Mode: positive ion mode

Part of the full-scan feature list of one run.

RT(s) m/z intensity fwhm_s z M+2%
979 628.521 4.5e1 7 - -
979 534.468 4.3e1 6 - -
979 583.558 3.7e1 4 - -
979 570.550 3.4e1 10 - -
980 596.554 6.2e1 5 - -
980 652.619 5.5e1 3 - -
980 553.509 4.5e1 15 - -
980 441.277 4.1e1 10 - -
980 704.636 3.8e1 11 - -
980 215.125 3.3e1 9 - -
980 143.962 3.1e1 8 - -
980 587.485 3.0e1 9 - -
980 474.281 2.8e1 4 - -
980 599.469 2.2e1 3 - -
980 662.593 6.9e1 6 - -
980 672.581 5.0e1 17 - -
980 631.534 4.8e1 11 - -
980 686.596 3.8e1 6 - -
980 702.633 3.5e1 9 - -
980 645.544 3.4e1 5 - -
980 926.566 2.8e1 3 - -
980 756.633 1.7e1 5 - -
980 555.397 1.4e1 7 - -
980 304.959 1.2e1 5 - -
981 647.572 3.9e1 5 - -
981 265.954 3.6e1 5 - -
981 546.461 3.4e1 4 - -
981 508.447 3.2e1 3 - -
981 140.998 2.3e1 3 - -
981 593.535 6.3e1 19 - -
981 676.607 4.9e1 4 - -
981 512.483 3.6e1 15 - -
981 558.448 2.7e1 16 - -
981 643.534 2.4e1 6 - -
981 527.507 2.3e1 4 - -
981 613.137 2.0e1 4 - -
981 518.438 1.9e1 10 - -
982 552.506 6.7e1 12 - -
982 576.507 6.5e1 5 - -
982 538.499 6.4e1 4 - -
982 540.508 5.3e1 4 - -
982 619.545 5.1e1 21 - -
982 413.241 3.5e1 3 - -
982 535.447 3.3e1 3 - -
982 716.635 2.8e1 3 - -
982 627.511 2.5e1 6 - -
982 876.588 2.5e1 4 - -
982 585.463 2.4e1 5 - -
982 480.414 1.9e1 2 - -
982 559.332 1.4e1 6 - -
982 881.529 6.1e1 4 - -
982 617.531 4.2e1 6 - -
982 882.546 3.8e1 3 - -
982 338.322 3.3e1 8 - -
982 637.599 3.3e1 7 - -
982 561.476 2.8e1 4 - -
982 528.506 2.4e1 6 - -
982 215.121 2.2e1 3 - -
982 170.096 1.3e1 7 - -
982 112.517 1.3e1 4 - -
983 602.517 5.8e1 6 - -
983 690.616 5.6e1 3 - -
983 579.522 5.0e1 7 - -
983 600.507 3.5e1 7 - -
983 497.462 1.6e1 4 - -
983 144.984 7.9e1 30 - -
983 612.138 7.0e1 9 - -
983 621.550 5.9e1 5 - -
983 524.477 4.8e1 3 - -
983 673.574 2.9e1 12 - -
983 539.493 2.6e1 6 - -
983 492.421 1.6e1 4 - -
984 610.575 6.8e1 17 - -
984 549.465 3.1e1 3 - -
984 265.950 3.1e1 6 - -
984 514.496 1.9e1 5 - -
984 111.522 1.6e1 8 - -
984 540.500 5.5e1 4 - -
984 563.488 4.3e1 8 - -
984 614.511 4.3e1 4 - -
984 510.467 4.1e1 7 - -
984 551.497 4.0e1 7 - -
984 663.594 3.9e1 4 - -
984 720.666 2.3e1 4 - -
984 141.984 1.5e1 5 - -
985 580.539 7.6e1 3 - -
985 590.513 7.2e1 20 - -
985 600.496 4.1e1 5 - -
985 601.500 3.8e1 8 - -
985 624.153 3.6e1 9 - -
985 642.533 3.6e1 5 - -
985 703.612 2.9e1 5 - -
985 533.434 2.0e1 6 - -
985 595.544 6.7e1 11 - -
985 630.542 5.8e1 15 - -
985 588.500 5.3e1 13 - -
985 621.570 4.5e1 5 - -
985 617.523 3.9e1 7 - -
985 682.589 3.3e1 3 - -
985 714.626 2.8e1 3 - -
